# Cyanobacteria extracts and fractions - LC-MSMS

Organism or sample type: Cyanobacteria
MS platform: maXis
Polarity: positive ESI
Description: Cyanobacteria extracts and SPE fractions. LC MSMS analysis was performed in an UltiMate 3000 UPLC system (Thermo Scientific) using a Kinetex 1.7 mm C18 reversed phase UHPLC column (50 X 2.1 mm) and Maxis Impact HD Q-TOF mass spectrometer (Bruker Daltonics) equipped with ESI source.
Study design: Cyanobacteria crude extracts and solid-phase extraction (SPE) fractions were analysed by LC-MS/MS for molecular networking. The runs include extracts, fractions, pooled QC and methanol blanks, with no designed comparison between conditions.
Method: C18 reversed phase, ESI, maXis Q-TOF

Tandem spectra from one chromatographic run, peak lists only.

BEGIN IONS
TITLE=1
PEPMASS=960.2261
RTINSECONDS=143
339.184 38
340.186 10
341.197 25
343.215 6
357.192 11
622.031 5
644.012 100
645.020 13
END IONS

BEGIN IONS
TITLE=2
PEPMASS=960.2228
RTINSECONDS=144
339.184 74
340.187 20
341.199 50
343.212 9
357.194 12
358.204 4
622.028 7
644.008 100
645.013 12
END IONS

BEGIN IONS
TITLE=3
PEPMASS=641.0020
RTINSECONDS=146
282.987 19
294.927 17
504.857 18
602.018 100
603.037 20
622.023 37
END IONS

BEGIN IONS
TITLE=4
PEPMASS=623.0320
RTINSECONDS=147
289.931 5
331.944 9
351.951 7
393.963 19
395.959 4
413.971 13
415.967 12
455.982 15
457.979 6
475.990 18
477.985 30
540.004 84
541.005 10
558.015 27
623.032 100
END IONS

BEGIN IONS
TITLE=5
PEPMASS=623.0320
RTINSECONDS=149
289.930 5
329.947 4
331.943 10
351.951 6
353.946 4
373.957 4
393.963 18
413.971 12
415.966 10
455.983 15
457.977 6
475.989 21
477.986 31
540.004 78
541.006 11
558.016 28
623.032 100
END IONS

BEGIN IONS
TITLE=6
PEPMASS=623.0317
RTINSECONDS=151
269.923 4
289.931 5
331.943 10
351.951 9
373.954 4
393.962 20
413.970 11
415.967 11
455.983 18
457.979 6
475.990 18
477.985 35
478.984 5
540.003 88
541.006 10
558.015 27
623.032 100
END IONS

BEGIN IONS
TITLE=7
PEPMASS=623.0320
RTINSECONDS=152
269.925 4
289.930 4
331.944 9
351.951 8
353.948 4
373.955 4
393.962 18
413.970 11
415.966 12
455.981 15
457.981 6
475.989 18
477.985 32
540.004 80
541.009 8
558.014 24
623.031 100
END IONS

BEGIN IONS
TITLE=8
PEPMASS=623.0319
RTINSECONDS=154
269.925 5
289.930 5
331.944 10
351.950 7
353.945 4
373.954 4
393.963 21
413.970 12
415.966 10
455.982 18
457.980 6
475.989 20
477.985 37
478.980 4
540.004 88
541.006 10
558.014 28
623.032 100
END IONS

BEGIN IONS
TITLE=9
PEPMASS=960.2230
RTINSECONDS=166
226.940 5
308.148 5
326.164 4
339.183 40
340.187 13
341.201 25
342.205 7
343.216 5
357.193 8
386.202 23
387.200 4
439.248 5
644.011 100
645.007 15
733.415 5
END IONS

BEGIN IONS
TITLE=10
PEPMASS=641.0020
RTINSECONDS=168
140.086 21
232.903 23
307.099 62
339.189 23
355.175 55
357.193 20
366.871 27
396.822 22
574.459 19
602.019 100
603.024 24
622.031 47
END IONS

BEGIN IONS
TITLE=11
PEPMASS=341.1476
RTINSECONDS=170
98.958 4
162.897 4
195.044 13
213.056 51
214.061 4
224.924 4
237.094 45
238.095 5
299.098 63
300.101 11
341.147 100
END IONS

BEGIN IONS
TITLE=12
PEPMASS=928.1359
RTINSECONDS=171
271.116 6
307.096 100
308.100 22
309.092 33
310.098 6
644.012 7
END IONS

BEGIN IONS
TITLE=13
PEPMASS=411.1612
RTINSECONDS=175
242.097 4
264.085 20
289.120 4
299.104 3
364.246 2
411.162 100
END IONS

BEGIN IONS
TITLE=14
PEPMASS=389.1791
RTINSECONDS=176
105.006 82
105.042 16
106.010 7
121.039 100
122.040 7
130.041 4
148.052 26
242.102 56
243.104 5
END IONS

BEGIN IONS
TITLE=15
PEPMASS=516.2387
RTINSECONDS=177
150.068 61
151.071 16
273.110 7
308.117 28
309.120 7
333.147 10
395.176 7
435.684 7
436.692 7
448.692 10
451.180 7
457.695 7
458.201 12
485.220 7
485.723 12
494.220 9
494.727 7
498.229 9
507.224 25
507.741 8
508.241 15
516.239 100
END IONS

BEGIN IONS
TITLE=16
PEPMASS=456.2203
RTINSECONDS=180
248.091 2
291.134 31
292.136 6
293.147 1
309.148 3
335.124 5
456.221 100
END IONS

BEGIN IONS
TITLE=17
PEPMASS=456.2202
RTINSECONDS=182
140.045 4
224.922 2
248.088 2
291.134 40
292.136 12
309.149 7
335.128 4
336.130 3
342.858 2
352.873 2
365.185 2
456.220 100
END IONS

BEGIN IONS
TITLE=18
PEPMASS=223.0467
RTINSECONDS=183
73.015 4
151.002 8
162.950 5
169.012 11
170.992 4
189.002 5
190.981 93
191.983 7
192.979 5
194.972 5
196.956 4
207.015 100
208.014 11
208.993 96
209.995 16
210.991 13
END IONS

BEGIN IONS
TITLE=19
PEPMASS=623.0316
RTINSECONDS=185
269.922 4
289.930 6
331.945 8
351.951 5
393.962 18
413.969 10
415.965 11
455.983 17
457.978 4
475.989 16
477.986 31
478.983 4
540.004 83
541.006 9
558.015 26
623.032 100
END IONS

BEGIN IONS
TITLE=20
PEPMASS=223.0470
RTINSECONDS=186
150.999 8
162.898 8
162.954 9
176.959 16
190.982 72
191.990 10
192.980 15
207.013 79
208.992 100
209.992 19
210.994 11
214.962 9
END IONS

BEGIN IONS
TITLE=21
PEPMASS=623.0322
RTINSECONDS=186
269.924 4
289.931 5
291.925 4
329.947 4
331.944 11
351.951 9
393.964 16
413.970 13
415.967 11
455.981 18
457.977 6
475.989 18
477.985 34
478.982 4
540.004 91
541.006 10
558.015 29
559.019 4
623.032 100
END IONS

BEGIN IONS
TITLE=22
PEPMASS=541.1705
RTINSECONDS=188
142.062 12
227.985 69
229.984 68
258.088 10
267.094 11
280.100 16
289.106 10
331.125 11
340.131 19
354.132 14
363.137 18
386.031 30
388.029 38
477.174 16
515.187 17
519.158 10
519.661 8
531.166 21
531.663 12
532.163 16
532.667 13
541.171 100
END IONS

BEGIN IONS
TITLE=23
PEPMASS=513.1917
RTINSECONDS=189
114.065 38
120.055 14
142.062 59
149.060 15
150.069 24
170.075 100
171.078 21
215.100 29
224.085 17
227.986 73
229.983 79
243.096 27
268.117 57
298.143 24
302.158 12
326.143 12
356.696 17
361.690 18
370.695 20
373.066 17
391.190 22
409.202 20
END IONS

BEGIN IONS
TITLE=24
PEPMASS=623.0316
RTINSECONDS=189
289.932 4
331.944 9
351.951 5
353.948 4
393.962 16
413.970 11
415.967 10
455.982 17
457.980 5
475.990 18
477.986 30
478.982 4
540.003 81
541.005 10
558.015 25
623.032 100
END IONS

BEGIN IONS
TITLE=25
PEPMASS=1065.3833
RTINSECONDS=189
541.167 4
987.466 4
1061.549 15
1062.554 11
1063.384 93
1065.383 100
END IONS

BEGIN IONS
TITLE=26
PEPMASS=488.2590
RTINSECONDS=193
114.064 30
140.082 9
142.063 44
150.069 100
167.059 10
170.076 46
171.078 8
185.072 11
187.102 8
215.101 25
226.139 20
243.100 10
254.135 11
295.154 19
298.165 19
308.149 26
326.160 15
328.191 12
366.204 7
376.713 16
377.216 9
468.256 12
END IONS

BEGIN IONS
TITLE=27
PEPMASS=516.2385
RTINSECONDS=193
150.069 80
151.071 9
304.131 6
308.117 44
309.119 8
333.141 7
355.156 10
395.171 6
426.681 5
435.685 14
436.188 8
450.198 6
457.697 11
485.218 8
485.721 6
494.225 18
494.726 9
507.229 21
507.734 10
508.234 7
513.256 14
516.238 100
END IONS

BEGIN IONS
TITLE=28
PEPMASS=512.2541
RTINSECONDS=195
140.083 3
150.068 40
151.072 3
168.081 4
274.130 26
275.134 5
308.123 4
317.138 4
329.158 3
351.172 7
351.673 3
365.169 4
374.175 6
431.699 6
432.202 3
453.713 5
481.234 5
490.240 10
490.742 6
503.248 12
503.751 7
512.254 100
END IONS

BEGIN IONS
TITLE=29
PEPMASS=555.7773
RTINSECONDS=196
70.033 18
112.049 63
140.047 70
140.083 47
150.069 100
168.080 29
170.075 35
186.093 25
195.094 26
215.101 59
220.116 25
223.091 37
241.139 18
243.097 28
295.152 25
306.132 29
380.211 16
389.174 53
407.185 17
408.206 52
417.207 24
453.237 23
END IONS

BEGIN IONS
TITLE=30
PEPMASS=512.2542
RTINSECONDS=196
140.083 6
150.069 57
151.071 7
168.080 6
274.130 32
275.136 7
295.125 5
308.121 10
309.122 5
329.157 4
351.171 10
365.169 6
431.697 5
432.207 6
453.713 7
476.217 5
490.242 12
490.745 7
503.249 13
503.749 9
507.230 4
512.254 100
END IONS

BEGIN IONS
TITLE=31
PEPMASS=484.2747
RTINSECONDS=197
86.068 12
136.087 30
140.084 78
141.085 9
142.063 15
150.069 100
168.080 69
170.075 16
181.114 16
185.071 14
186.130 11
226.138 15
254.136 25
295.153 29
298.165 24
308.151 20
334.166 29
352.177 15
366.207 21
372.727 31
373.230 21
434.271 11
END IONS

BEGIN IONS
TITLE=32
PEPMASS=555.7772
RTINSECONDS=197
112.049 71
120.055 22
140.047 77
140.083 48
150.069 100
168.082 26
170.075 36
186.093 23
195.094 26
215.101 55
220.116 25
223.091 35
241.138 17
243.097 27
295.153 23
306.133 28
308.117 16
380.210 15
389.174 59
408.206 41
417.206 23
453.238 20
END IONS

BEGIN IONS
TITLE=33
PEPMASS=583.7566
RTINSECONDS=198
150.068 14
308.116 9
330.117 4
432.660 8
482.195 7
491.201 100
491.704 62
492.204 19
492.704 5
505.216 4
583.756 33
END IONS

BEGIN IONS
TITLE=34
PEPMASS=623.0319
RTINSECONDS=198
289.930 5
331.944 8
351.951 6
353.946 4
393.962 17
413.970 10
415.966 10
455.982 15
457.979 3
475.989 16
477.986 28
478.985 4
540.003 78
541.006 8
558.014 26
623.031 100
END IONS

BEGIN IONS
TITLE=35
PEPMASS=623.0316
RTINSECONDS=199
289.931 5
331.944 9
351.951 6
353.947 5
373.956 4
393.963 17
413.970 12
415.965 11
455.983 17
457.978 5
475.989 20
477.986 32
478.984 5
540.003 89
541.007 9
558.015 27
623.032 100
END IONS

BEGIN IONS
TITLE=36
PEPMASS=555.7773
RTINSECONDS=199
70.033 19
112.049 77
140.047 80
140.084 61
150.068 100
168.080 27
170.075 44
186.093 21
195.092 27
215.101 66
223.091 49
243.099 36
295.158 18
296.152 18
298.143 19
306.132 28
308.119 22
326.143 19
389.172 62
408.204 50
418.210 18
453.236 22
END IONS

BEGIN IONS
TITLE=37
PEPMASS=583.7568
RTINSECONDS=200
150.068 15
308.117 9
432.657 6
433.164 4
442.176 4
482.194 10
482.694 5
491.201 100
491.704 62
492.203 23
493.218 5
505.211 14
505.717 10
583.754 31
END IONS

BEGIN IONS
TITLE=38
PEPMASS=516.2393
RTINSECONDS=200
150.068 89
151.071 12
158.094 7
273.110 9
308.115 46
309.118 7
333.145 14
354.157 7
355.157 16
422.172 8
435.683 12
436.187 6
445.708 6
457.707 8
485.721 9
494.227 16
494.733 7
507.228 25
507.727 13
508.223 6
513.258 13
516.239 100
END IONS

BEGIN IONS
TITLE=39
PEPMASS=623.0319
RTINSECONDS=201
287.934 4
289.930 4
331.944 12
351.950 6
353.946 4
393.963 16
395.958 4
413.969 11
415.965 11
455.983 16
457.978 5
475.990 18
477.985 30
540.003 80
541.007 10
558.015 26
623.031 100
END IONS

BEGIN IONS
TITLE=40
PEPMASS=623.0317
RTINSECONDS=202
289.931 5
290.913 4
331.943 9
351.950 7
353.946 4
393.964 18
395.961 4
413.970 13
415.965 10
455.981 15
457.978 5
475.988 18
477.985 35
540.004 87
541.006 10
558.015 28
623.032 100
END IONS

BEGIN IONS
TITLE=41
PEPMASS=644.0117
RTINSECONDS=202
304.899 6
373.332 5
400.174 5
442.819 6
481.206 5
602.018 7
622.027 11
644.012 100
END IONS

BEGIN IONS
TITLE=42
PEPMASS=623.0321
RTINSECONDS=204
269.924 4
289.930 6
291.928 4
329.947 4
331.943 10
351.949 6
353.945 4
393.965 18
413.971 14
415.967 11
455.982 16
457.981 5
475.990 19
477.985 33
540.004 83
541.007 10
558.015 27
623.032 100
END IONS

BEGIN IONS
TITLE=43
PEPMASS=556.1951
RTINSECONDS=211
227.985 38
229.984 40
273.112 11
295.123 9
333.145 15
369.156 16
369.658 10
378.157 16
378.662 12
386.031 20
387.030 9
388.029 22
389.030 11
497.652 9
533.182 20
533.685 12
534.186 13
534.684 10
545.233 15
546.191 10
547.185 11
556.194 100
END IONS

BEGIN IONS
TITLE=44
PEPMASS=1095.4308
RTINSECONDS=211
1093.434 86
1095.429 100
END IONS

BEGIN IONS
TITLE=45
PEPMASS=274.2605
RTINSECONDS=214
84.930 7
88.049 7
99.957 2
102.063 3
106.058 7
107.062 3
143.063 1
154.955 1
178.915 2
204.912 2
230.234 4
256.250 15
257.252 4
274.261 100
END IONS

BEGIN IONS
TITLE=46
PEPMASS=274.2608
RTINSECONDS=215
70.031 4
71.055 3
84.929 5
88.045 11
99.959 4
102.062 4
106.059 7
107.060 3
126.022 2
140.897 4
158.906 6
228.937 2
256.250 12
274.261 100
END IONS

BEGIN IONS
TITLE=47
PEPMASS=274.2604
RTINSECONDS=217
70.032 4
84.931 3
88.045 5
102.062 3
106.060 4
132.905 2
176.918 3
204.920 2
212.932 2
230.234 6
254.236 3
256.248 19
257.258 3
274.260 100
END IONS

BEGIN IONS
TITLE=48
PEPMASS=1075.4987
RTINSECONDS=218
227.979 5
243.097 6
439.241 4
500.111 6
501.098 5
644.017 5
1031.488 4
1033.440 4
1057.488 4
1075.502 100
END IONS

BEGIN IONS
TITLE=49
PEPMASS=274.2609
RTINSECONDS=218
84.928 4
88.046 10
99.958 4
102.063 5
106.060 11
114.892 2
170.935 4
174.882 2
188.897 2
192.921 2
212.220 3
230.232 5
232.912 3
256.248 18
274.261 100
END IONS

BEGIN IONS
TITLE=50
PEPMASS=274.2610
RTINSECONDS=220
70.031 3
84.929 3
88.046 15
99.960 3
102.064 7
106.058 15
117.973 2
158.906 3
170.940 3
176.919 3
194.921 3
214.899 2
219.046 2
220.947 2
230.230 7
230.945 2
250.923 3
256.248 17
257.251 3
274.261 100
END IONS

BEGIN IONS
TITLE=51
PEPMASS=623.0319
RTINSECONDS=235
269.924 4
289.930 6
329.947 4
331.943 10
351.951 6
353.948 4
393.963 18
413.970 12
415.965 12
455.982 17
457.976 5
475.990 18
477.985 33
540.003 82
541.007 10
558.015 29
623.031 100
END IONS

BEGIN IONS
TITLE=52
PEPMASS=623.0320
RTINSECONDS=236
289.930 6
311.938 4
331.943 8
351.952 7
373.955 4
393.964 17
413.971 12
415.966 11
455.983 15
457.978 5
475.991 17
477.985 31
478.984 4
540.003 82
541.007 8
558.016 26
623.031 100
END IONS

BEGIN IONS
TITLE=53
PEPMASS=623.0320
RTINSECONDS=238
125.966 3
289.930 6
331.944 9
333.941 4
351.951 7
352.936 4
353.946 4
373.955 4
393.963 18
395.960 4
413.970 11
415.968 11
455.982 17
457.978 5
475.990 18
477.984 32
540.003 86
541.008 10
558.016 27
559.020 4
623.031 100
END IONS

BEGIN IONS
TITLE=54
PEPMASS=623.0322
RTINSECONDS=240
269.924 5
289.931 6
291.928 4
331.945 12
351.951 7
352.939 4
373.952 5
393.963 23
413.970 14
415.967 14
455.982 19
457.979 6
475.988 20
477.985 40
478.982 4
540.003 93
541.006 11
558.015 32
623.032 100
END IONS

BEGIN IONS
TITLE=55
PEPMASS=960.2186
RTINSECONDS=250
339.181 44
340.180 7
341.200 17
357.194 10
644.011 100
645.021 9
898.023 6
END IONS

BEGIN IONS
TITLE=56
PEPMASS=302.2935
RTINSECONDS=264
70.033 3
84.929 4
88.046 4
102.062 5
106.059 10
107.057 3
109.073 3
130.977 3
133.076 3
135.094 3
145.080 4
146.081 3
159.091 3
220.944 2
253.149 2
258.265 4
284.282 17
302.294 100
END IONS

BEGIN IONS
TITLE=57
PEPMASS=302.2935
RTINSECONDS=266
70.032 5
84.930 4
88.045 3
102.064 7
106.059 9
107.058 4
119.032 2
119.058 3
130.975 4
133.075 2
159.094 3
160.904 2
175.087 2
184.926 2
211.128 2
221.860 2
223.066 2
252.927 2
284.281 13
285.282 5
302.294 100
END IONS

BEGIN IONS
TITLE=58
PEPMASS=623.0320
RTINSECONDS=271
269.924 4
289.930 5
291.927 4
329.947 4
331.943 10
351.951 7
353.946 4
393.962 19
395.958 5
413.970 11
415.965 12
455.982 16
457.977 6
475.990 20
477.984 29
478.982 4
540.004 85
541.006 10
558.014 29
623.032 100
END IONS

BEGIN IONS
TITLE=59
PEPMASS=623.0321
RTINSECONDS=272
289.931 5
329.947 4
331.944 8
351.953 7
393.963 16
413.970 13
415.966 11
455.982 15
457.978 6
475.989 19
477.985 30
540.004 80
541.006 9
558.015 30
623.032 100
END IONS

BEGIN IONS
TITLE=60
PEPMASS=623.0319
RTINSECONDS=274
289.931 6
331.943 7
351.949 5
393.962 16
413.971 12
415.965 10
455.982 14
457.977 5
475.989 19
477.986 32
540.004 81
541.007 9
558.014 24
623.031 100
END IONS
